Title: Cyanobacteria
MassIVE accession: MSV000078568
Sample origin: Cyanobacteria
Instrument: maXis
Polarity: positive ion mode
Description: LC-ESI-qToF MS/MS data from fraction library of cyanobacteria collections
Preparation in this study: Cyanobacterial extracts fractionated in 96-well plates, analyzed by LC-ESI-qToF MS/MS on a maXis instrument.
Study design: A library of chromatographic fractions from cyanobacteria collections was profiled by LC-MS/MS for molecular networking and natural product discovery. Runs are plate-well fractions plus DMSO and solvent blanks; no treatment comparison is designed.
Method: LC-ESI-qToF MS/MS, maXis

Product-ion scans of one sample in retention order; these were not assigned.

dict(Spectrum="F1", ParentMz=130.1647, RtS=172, mz=[119.0033, 117.9997, 116.9718, 113.9570, 112.9560, 111.9667, 111.0147, 76.0061], ab=[31, 41, 100, 32, 75, 37, 42, 41])

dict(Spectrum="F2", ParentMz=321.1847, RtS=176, mz=[319.1159, 306.1798, 305.1660, 304.1563, 301.1360, 287.1611, 262.0755, 259.1725, 246.0845, 242.1124, 241.1042, 237.1473, 197.1375, 197.1179, 189.1330, 187.1199, 179.0049, 177.0884, 169.1012, 162.9773, 161.0981, 157.0630, 149.0961, 142.0761, 141.0739, 135.0406, 95.0811, 94.9841], ab=[18, 10, 13, 11, 18, 11, 11, 10, 13, 15, 100, 11, 13, 11, 11, 13, 10, 16, 10, 14, 15, 11, 10, 10, 10, 16, 17, 11])

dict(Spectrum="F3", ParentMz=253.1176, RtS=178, mz=[245.1083, 236.1213, 235.1345, 233.1184, 232.2683, 228.9496, 220.1161, 215.1032, 201.0919, 194.9583, 194.0845, 193.1478, 193.0801, 183.1106, 177.0899, 165.9045, 161.0946, 151.0528, 145.0279, 139.9862, 131.8699, 123.0335, 119.0855, 118.0733, 109.0979, 106.9856, 106.0633, 61.0916], ab=[23, 22, 49, 26, 32, 23, 28, 24, 24, 24, 35, 28, 100, 31, 29, 22, 26, 28, 24, 29, 22, 31, 39, 25, 25, 26, 22, 22])

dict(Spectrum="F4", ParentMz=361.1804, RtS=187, mz=[359.1770, 359.1364, 345.1790, 343.1480, 343.0908, 335.1775, 331.2029, 299.1641, 282.1587, 261.2734, 247.1025, 243.0983, 238.0792, 225.0806, 221.9948, 218.1210, 205.0857, 201.0876, 196.1213, 195.0579, 193.0785, 181.1070, 175.1117, 165.0925, 151.1088, 149.0565, 146.0722, 95.0460], ab=[44, 79, 35, 51, 34, 37, 37, 57, 44, 39, 38, 52, 39, 40, 49, 80, 38, 56, 33, 33, 100, 42, 42, 34, 35, 38, 49, 34])

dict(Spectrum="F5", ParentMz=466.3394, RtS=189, mz=[464.1955, 463.2302, 463.1991, 448.3080, 431.2958, 430.2956, 413.2820, 412.2861, 338.2590, 337.2538, 335.1507, 320.2422, 295.2426, 279.2114, 267.0839, 255.1833, 252.1273, 241.0997, 241.0431, 227.1510, 225.1586, 213.1611, 207.2403, 161.1426, 159.1158, 158.0792, 143.0952, 137.0254], ab=[11, 14, 11, 17, 42, 87, 35, 100, 14, 24, 11, 10, 15, 10, 12, 11, 11, 15, 11, 13, 13, 16, 10, 10, 15, 10, 16, 11])

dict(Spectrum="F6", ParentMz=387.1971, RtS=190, mz=[385.2418, 385.1934, 385.1555, 360.1391, 359.0898, 349.2687, 345.1594, 328.1573, 327.1568, 325.1787, 317.0541, 268.1143, 237.1166, 223.1118, 221.1096, 205.1272, 198.1311, 191.0734, 184.0492, 183.1229, 175.1489, 173.0925, 165.0956, 153.0975, 129.0692, 121.0681, 111.1113, 109.0627], ab=[44, 46, 100, 41, 47, 51, 41, 50, 92, 60, 41, 57, 59, 55, 41, 78, 48, 42, 45, 55, 44, 50, 46, 44, 40, 45, 48, 40])

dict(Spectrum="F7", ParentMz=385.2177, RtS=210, mz=[383.2207, 383.1889, 381.1657, 369.1727, 367.2329, 367.2012, 360.1687, 355.8530, 310.2155, 307.1404, 306.1384, 306.0126, 305.1356, 289.1323, 273.1796, 247.1252, 230.1285, 207.1314, 203.0639, 193.1366, 187.1128, 169.1012, 163.0761, 157.1004, 147.0434, 139.0733, 119.0854, 100.9606], ab=[6, 7, 6, 9, 10, 6, 6, 6, 6, 9, 31, 6, 100, 6, 8, 8, 9, 7, 9, 6, 6, 7, 7, 8, 6, 8, 6, 6])

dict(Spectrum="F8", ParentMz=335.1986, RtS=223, mz=[333.2044, 321.8852, 317.2090, 315.1921, 296.2357, 276.2002, 257.9785, 243.1041, 229.1246, 229.0733, 227.1765, 217.0883, 204.8151, 198.0975, 196.0216, 189.1352, 179.9732, 170.0164, 164.0844, 163.0713, 161.1302, 161.1108, 161.0086, 153.0916, 149.1266, 137.0978, 122.0601, 109.0669], ab=[100, 20, 46, 42, 22, 18, 23, 21, 22, 24, 23, 18, 20, 23, 18, 33, 24, 20, 22, 25, 21, 31, 18, 22, 19, 27, 21, 18])

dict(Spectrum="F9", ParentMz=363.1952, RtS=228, mz=[361.1603, 347.1787, 330.1724, 329.1705, 320.1494, 319.1489, 317.1369, 305.1747, 279.1098, 277.1026, 261.1469, 259.0927, 246.1189, 245.1106, 236.0997, 221.0759, 219.0976, 207.0978, 205.1238, 205.0821, 199.0684, 181.0853, 165.0526, 149.0947, 149.0576, 147.0753, 144.0897, 109.0986], ab=[22, 12, 14, 26, 17, 63, 25, 11, 14, 41, 21, 10, 12, 45, 9, 11, 17, 100, 11, 38, 10, 10, 19, 10, 12, 12, 10, 12])

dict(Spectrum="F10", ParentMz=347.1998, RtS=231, mz=[345.1671, 330.1839, 329.1773, 315.1910, 307.0340, 302.1466, 301.1429, 299.0615, 285.1831, 271.1341, 261.1092, 260.1382, 249.0409, 243.1368, 231.1353, 207.1030, 205.1212, 205.0820, 204.1120, 197.0640, 195.0964, 194.0895, 189.0899, 187.0726, 175.1277, 169.0030, 165.0578, 137.0639], ab=[100, 7, 13, 6, 6, 9, 26, 6, 10, 8, 8, 10, 10, 8, 7, 6, 6, 8, 8, 7, 8, 7, 6, 32, 6, 6, 7, 6])

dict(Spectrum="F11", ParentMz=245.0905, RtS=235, mz=[235.9622, 235.0378, 229.1033, 226.0795, 219.1397, 215.0369, 206.0758, 205.0502, 204.0919, 203.2029, 201.1617, 201.1224, 199.1463, 199.1070, 195.0888, 185.1324, 185.0738, 184.0274, 183.0863, 178.0369, 172.0720, 169.1012, 168.9149, 145.0988, 144.0348, 131.0848, 129.0679, 91.0558], ab=[42, 42, 36, 35, 37, 43, 41, 43, 64, 42, 56, 35, 38, 38, 36, 62, 36, 36, 42, 41, 44, 36, 35, 39, 39, 100, 69, 34])

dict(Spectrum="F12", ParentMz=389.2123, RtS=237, mz=[387.1781, 364.1569, 356.1925, 355.1830, 351.1487, 343.1554, 341.1183, 329.2113, 326.1441, 325.1442, 313.1685, 303.1118, 285.1434, 275.1254, 245.1133, 231.0974, 221.0735, 205.0816, 199.0700, 192.0631, 191.0668, 189.0904, 179.0680, 175.0743, 165.0517, 157.0628, 151.0347, 135.0395], ab=[21, 15, 15, 16, 22, 58, 24, 17, 14, 20, 15, 17, 17, 13, 74, 42, 15, 27, 15, 15, 100, 15, 37, 17, 14, 15, 24, 13])
